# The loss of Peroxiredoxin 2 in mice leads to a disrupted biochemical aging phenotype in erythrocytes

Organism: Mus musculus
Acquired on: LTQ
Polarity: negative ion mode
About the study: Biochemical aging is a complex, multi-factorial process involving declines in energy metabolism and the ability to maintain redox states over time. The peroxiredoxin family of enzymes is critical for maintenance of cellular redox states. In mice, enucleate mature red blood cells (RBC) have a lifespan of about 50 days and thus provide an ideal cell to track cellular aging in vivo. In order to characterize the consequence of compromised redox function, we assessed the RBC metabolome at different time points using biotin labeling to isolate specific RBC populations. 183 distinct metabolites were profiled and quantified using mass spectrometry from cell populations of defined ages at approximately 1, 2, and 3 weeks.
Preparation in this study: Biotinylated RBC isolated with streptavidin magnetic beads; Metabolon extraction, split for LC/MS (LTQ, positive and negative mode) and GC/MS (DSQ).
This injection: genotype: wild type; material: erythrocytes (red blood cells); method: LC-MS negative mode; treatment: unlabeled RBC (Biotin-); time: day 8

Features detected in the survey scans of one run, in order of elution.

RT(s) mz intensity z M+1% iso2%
329 658.4 1.3e4 - - -
329 742.6 1.2e4 - - -
329 374.4 1.1e4 - - -
329 210.2 9.6e3 - - -
329 401.4 9.6e3 - - -
329 206.3 8.6e3 - - -
329 847.3 8.3e3 - - -
329 820.4 7.8e3 - - -
329 502.8 7.6e3 - - -
329 203.1 7.3e3 - - -
329 776.6 6.1e3 - - -
329 536.8 6.1e3 - - -
329 574.3 5.3e3 - - -
329 757.4 5.1e3 - - -
329 550.0 4.0e3 - - -
330 412.7 1.2e4 - - -
330 795.5 1.1e4 1 64 -
330 662.7 1.1e4 - - -
330 421.4 9.3e3 - - -
330 495.4 8.4e3 - - -
330 100.1 6.0e3 - - -
330 731.7 5.5e3 - - -
330 456.1 5.4e3 - - -
330 902.6 4.8e3 - - -
330 643.4 3.1e3 - - -
330 790.7 1.5e4 - - -
330 392.3 1.4e4 - - -
330 535.4 1.2e4 - - -
330 399.4 1.0e4 - - -
330 426.4 9.2e3 - - -
330 479.4 9.0e3 - - -
330 819.1 8.6e3 - - -
330 519.8 8.2e3 - - -
330 777.4 7.7e3 - - -
330 838.7 6.9e3 - - -
330 470.0 6.5e3 - - -
330 707.8 4.9e3 - - -
330 681.2 4.2e3 - - -
330 152.2 1.3e4 - - -
330 438.4 1.1e4 - - -
330 386.3 9.1e3 - - -
330 885.6 7.1e3 - - -
330 108.0 6.1e3 - - -
330 695.2 5.8e3 - - -
330 591.6 5.6e3 - - -
330 264.3 5.4e3 - - -
330 565.7 4.5e3 - - -
330 614.2 3.4e3 - - -
330 694.4 3.2e3 - - -
331 356.4 1.5e4 - - -
331 433.4 1.3e4 - - -
331 846.4 1.0e4 - - -
331 294.2 9.9e3 - - -
331 663.6 8.7e3 - - -
331 226.2 7.0e3 - - -
331 570.8 6.7e3 - - -
331 708.9 5.2e3 - - -
331 619.6 4.7e3 - - -
331 705.3 4.1e3 - - -
331 659.6 1.4e4 - - -
331 245.2 1.2e4 - - -
331 457.3 1.0e4 - - -
331 312.4 1.0e4 - - -
331 778.6 9.5e3 - - -
331 627.2 8.3e3 - - -
331 676.5 8.0e3 - - -
331 139.2 7.6e3 - - -
331 464.8 6.8e3 - - -
331 632.6 6.3e3 - - -
331 490.3 5.7e3 - - -
331 539.7 5.5e3 - - -
331 387.8 5.0e3 - - -
331 696.4 4.5e3 - - -
331 780.9 4.0e3 - - -
331 566.9 3.9e3 - - -
331 684.9 3.5e3 - - -
331 603.5 2.0e3 - - -
331 773.8 9.3e3 - - -
331 128.2 7.2e3 - - -
331 736.4 6.1e3 - - -
331 550.6 6.1e3 - - -
331 623.6 5.9e3 - - -
331 484.6 4.9e3 - - -
332 399.2 1.2e4 - - -
332 519.5 1.2e4 1 45 -
332 621.6 1.1e4 - - -
332 821.2 9.9e3 - - -
332 877.7 8.8e3 - - -
332 414.6 8.7e3 - - -
332 521.2 7.8e3 - - -
332 693.7 7.0e3 - - -
332 555.6 5.8e3 - - -
332 390.7 5.0e3 - - -
332 118.2 4.8e3 - - -
332 803.3 4.3e3 - - -
332 688.1 4.0e3 - - -
332 502.0 3.9e3 - - -
332 592.6 3.5e3 - - -
332 859.1 3.2e3 - - -
332 461.3 1.2e4 - - -
332 369.3 9.8e3 - - -
332 666.4 8.1e3 - - -
332 337.3 8.0e3 - - -
332 664.8 8.0e3 - - -
332 882.4 7.9e3 - - -
332 565.0 6.1e3 - - -
332 193.2 6.0e3 - - -
332 567.7 5.8e3 - - -
332 100.3 4.8e3 - - -
333 784.4 1.1e4 1 56 -
333 393.5 1.0e4 - - -
333 652.8 9.2e3 - - -
333 195.2 7.0e3 - - -
333 689.7 6.5e3 - - -
333 633.9 6.4e3 - - -
333 289.3 6.1e3 - - -
333 385.4 5.4e3 - - -
333 156.3 5.1e3 - - -
333 763.7 4.2e3 - - -
333 670.6 4.2e3 - - -
333 322.4 4.1e3 - - -
333 240.2 3.5e3 - - -
333 699.3 3.5e3 - - -
333 114.2 1.3e4 - - -
333 397.1 1.3e4 - - -
333 791.5 1.1e4 - - -
333 431.5 1.0e4 - - -
333 418.9 9.6e3 - - -
333 370.4 7.6e3 - - -
333 458.4 7.4e3 - - -
333 870.4 7.3e3 - - -
333 398.2 6.2e3 - - -
333 733.6 3.2e3 - - -
333 427.2 1.2e4 - - -
333 719.6 1.1e4 - - -
333 371.3 1.0e4 - - -
333 414.1 8.0e3 - - -
333 463.2 6.6e3 - - -
333 415.1 6.1e3 - - -
333 462.3 6.0e3 - - -
333 703.5 3.4e3 - - -
333 108.3 3.4e3 - - -
333 706.4 3.1e3 - - -
334 225.2 1.3e4 - - -
334 296.4 1.1e4 - - -
334 329.6 1.0e4 - - -
334 666.9 1.0e4 1 57 -
334 407.3 9.7e3 - - -
334 274.2 3.7e3 - - -
334 750.6 2.6e3 - - -
334 418.4 1.2e4 - - -
334 723.1 7.2e3 - - -
334 566.7 6.4e3 - - -
334 384.5 5.9e3 - - -
334 594.9 4.4e3 - - -
334 878.6 4.0e3 - - -
334 807.5 1.4e4 - - -
334 419.5 1.3e4 - - -
334 324.2 9.4e3 - - -
334 663.6 8.5e3 - - -
334 583.8 8.5e3 - - -
334 883.4 7.8e3 - - -
334 720.9 7.7e3 - - -
334 844.2 6.2e3 - - -
334 467.5 6.0e3 - - -
334 582.5 4.8e3 - - -
334 268.3 4.8e3 - - -
335 660.5 1.1e4 - - -
335 219.2 8.8e3 - - -
335 881.9 7.6e3 - - -
335 390.3 7.0e3 - - -
335 886.9 6.4e3 - - -
335 170.3 6.0e3 - - -
335 202.2 5.5e3 - - -
335 903.7 4.9e3 - - -
335 777.6 4.4e3 - - -
335 476.4 1.5e4 - - -
335 400.5 1.3e4 - - -
335 415.3 1.2e4 - - -
335 645.7 1.1e4 - - -
335 442.6 1.0e4 - - -
335 506.4 9.7e3 - - -
335 120.1 9.4e3 - - -
335 872.5 4.2e3 - - -
336 448.4 1.1e4 - - -
336 599.4 1.1e4 - - -
336 552.4 9.2e3 - - -
336 368.6 9.1e3 - - -
336 258.5 9.0e3 - - -
336 437.1 8.0e3 - - -
336 868.3 7.0e3 - - -
336 450.3 6.6e3 - - -
336 689.2 6.1e3 - - -
336 842.4 5.9e3 1 81 -
336 680.3 4.0e3 - - -
336 859.7 1.4e4 - - -
336 723.4 1.4e4 1 59 -
336 644.5 1.0e4 - - -
336 509.5 6.1e3 - - -
336 513.6 5.6e3 - - -
336 356.0 5.2e3 - - -
336 598.1 1.5e4 - - -
336 534.6 1.3e4 - - -
336 154.2 1.2e4 - - -
336 743.5 1.2e4 - - -
336 382.5 1.1e4 - - -
336 386.6 1.0e4 - - -
336 858.2 9.9e3 - - -
336 130.2 9.5e3 - - -
336 507.1 9.2e3 - - -
336 982.8 8.6e3 - - -
336 374.6 8.2e3 - - -
336 449.5 7.5e3 - - -
336 377.2 7.3e3 - - -
336 747.6 4.3e3 - - -
337 464.4 1.5e4 - - -
337 526.3 1.4e4 - - -
337 530.6 1.4e4 - - -
337 361.4 1.4e4 - - -
337 504.4 1.3e4 - - -
337 188.2 1.2e4 - - -
337 430.2 1.2e4 - - -
337 505.5 1.1e4 - - -
337 289.1 1.1e4 - - -
337 376.4 1.1e4 - - -
337 745.4 1.0e4 - - -
337 679.8 1.0e4 - - -
337 435.5 9.5e3 - - -
337 467.3 5.7e3 - - -
337 894.3 3.9e3 - - -
337 177.3 1.5e4 - - -
337 176.0 1.2e4 - - -
337 287.4 1.1e4 - - -
337 731.6 1.1e4 - - -
337 911.5 1.1e4 - - -
337 881.6 1.0e4 - - -
337 590.6 9.3e3 - - -
337 594.3 8.4e3 - - -
337 669.3 7.1e3 - - -
337 336.5 6.8e3 - - -
337 715.6 5.0e3 - - -
338 882.3 1.5e4 - - -
338 245.0 1.4e4 - - -
338 887.9 1.1e4 - - -
338 291.3 1.0e4 - - -
338 562.5 9.2e3 - - -
338 722.7 8.7e3 - - -
338 763.4 8.2e3 - - -
338 632.4 6.3e3 - - -
338 754.6 5.0e3 - - -
338 153.2 1.2e4 - - -
338 822.4 1.1e4 - - -
338 570.9 8.7e3 - - -
338 272.4 7.1e3 - - -
338 490.3 6.5e3 - - -
338 217.2 6.2e3 - - -
338 487.5 3.8e3 - - -
338 265.3 1.3e4 - - -
338 132.2 1.2e4 - - -
338 468.5 1.1e4 - - -
338 480.5 8.4e3 - - -
338 142.3 8.0e3 - - -
338 126.2 7.4e3 - - -
338 845.9 7.2e3 - - -
338 674.0 6.0e3 - - -
338 806.6 6.0e3 - - -
338 513.1 3.8e3 - - -
338 735.8 3.8e3 - - -
339 885.4 9.0e3 - - -
339 249.3 6.5e3 - - -
339 262.5 4.4e3 - - -
339 859.1 1.4e4 - - -
339 189.2 1.2e4 - - -
339 343.6 9.8e3 - - -
339 884.0 7.9e3 - - -
339 623.7 7.7e3 - - -
339 629.0 7.4e3 - - -
339 596.3 4.0e3 - - -
340 422.6 1.3e4 - - -
340 413.1 7.1e3 - - -
340 706.3 3.9e3 - - -
340 787.5 1.6e4 - - -
340 846.4 1.4e4 - - -
340 739.5 1.3e4 - - -
340 691.0 8.1e3 - - -
340 681.9 5.7e3 - - -
340 817.5 5.7e3 - - -
340 505.0 5.2e3 - - -
340 274.4 4.9e3 - - -
340 643.5 2.1e3 - - -
340 795.1 1.5e4 1 56 -
340 407.4 1.3e4 - - -
340 374.0 1.0e4 - - -
340 349.4 9.3e3 - - -
340 886.4 8.1e3 - - -
340 870.5 8.0e3 1 68 -
340 679.0 6.7e3 - - -
340 890.5 6.4e3 - - -
340 686.8 6.3e3 - - -
340 694.4 6.2e3 - - -
340 888.5 6.1e3 - - -
340 421.1 6.0e3 - - -
340 534.6 5.1e3 - - -
340 869.1 5.1e3 - - -
340 380.5 5.0e3 - - -
340 308.3 4.8e3 - - -
341 441.5 1.4e4 - - -
341 209.1 1.2e4 - - -
341 665.8 9.7e3 - - -
341 461.4 7.8e3 1 44 -
341 884.4 6.0e3 - - -
341 868.1 5.1e3 - - -
341 503.1 4.9e3 - - -
341 294.4 4.8e3 - - -
341 617.9 4.3e3 - - -
341 861.0 1.3e4 - - -
341 645.7 1.1e4 - - -
341 259.1 9.4e3 - - -
341 872.5 8.2e3 - - -
341 304.3 6.1e3 - - -
341 690.3 5.7e3 - - -
341 324.5 4.9e3 - - -
341 240.5 4.4e3 - - -
341 466.6 3.8e3 - - -
341 426.5 3.3e3 - - -
341 306.5 2.3e3 - - -
342 664.6 1.2e4 - - -
342 210.2 1.1e4 - - -
342 418.4 8.8e3 - - -
342 197.2 8.7e3 - - -
342 692.6 8.3e3 - - -
342 374.8 4.6e3 - - -
342 273.2 4.4e3 - - -
342 580.2 4.3e3 - - -
342 546.5 4.0e3 - - -
342 514.7 1.3e4 - - -
342 538.6 1.2e4 - - -
342 381.3 1.1e4 - - -
342 527.3 1.1e4 - - -
342 401.3 1.0e4 - - -
342 513.4 9.8e3 - - -
342 778.4 8.3e3 - - -
342 427.4 7.0e3 - - -
342 194.2 6.4e3 - - -
342 456.5 5.7e3 - - -
342 508.5 4.1e3 - - -
342 677.4 3.9e3 - - -
342 696.4 3.9e3 - - -
342 656.9 3.0e3 - - -
342 666.8 1.2e4 - - -
342 393.4 9.4e3 - - -
342 837.4 7.4e3 - - -
342 707.5 5.9e3 - - -
342 292.2 3.0e3 - - -
343 398.4 1.0e4 - - -
343 385.3 6.2e3 - - -
343 848.4 5.9e3 - - -
343 744.6 4.5e3 - - -
343 743.5 3.4e3 - - -
343 402.4 1.5e4 - - -
343 803.0 1.5e4 - - -
343 424.4 1.4e4 - - -
343 150.2 1.4e4 - - -
343 369.3 1.0e4 - - -
343 212.2 9.5e3 - - -
343 596.2 7.5e3 - - -
343 472.2 7.4e3 - - -
343 322.7 6.7e3 - - -
343 428.3 5.1e3 - - -
343 399.4 5.0e3 - - -
343 216.9 4.1e3 - - -
344 392.4 1.1e4 - - -
344 673.6 6.0e3 - - -
344 155.1 1.2e4 - - -
344 635.7 1.1e4 - - -
344 478.4 1.1e4 - - -
344 818.5 7.1e3 - - -
344 694.7 6.4e3 - - -
344 485.3 5.5e3 - - -
344 397.7 5.4e3 - - -
344 491.1 5.3e3 - - -
344 457.3 3.9e3 - - -
344 563.5 3.9e3 - - -
344 704.6 3.3e3 - - -
344 890.2 3.2e3 - - -
344 876.6 1.4e4 - - -
344 413.0 8.7e3 - - -
344 422.3 5.6e3 - - -
344 415.5 5.5e3 - - -
344 455.5 5.0e3 - - -
344 414.1 4.6e3 - - -
344 710.6 4.3e3 - - -
344 432.6 3.9e3 - - -
344 653.8 3.7e3 - - -
345 335.5 1.5e4 - - -
345 746.5 1.2e4 1 68 -
345 116.2 1.1e4 - - -
345 232.2 9.8e3 - - -
345 604.1 8.7e3 - - -
345 234.3 6.2e3 - - -
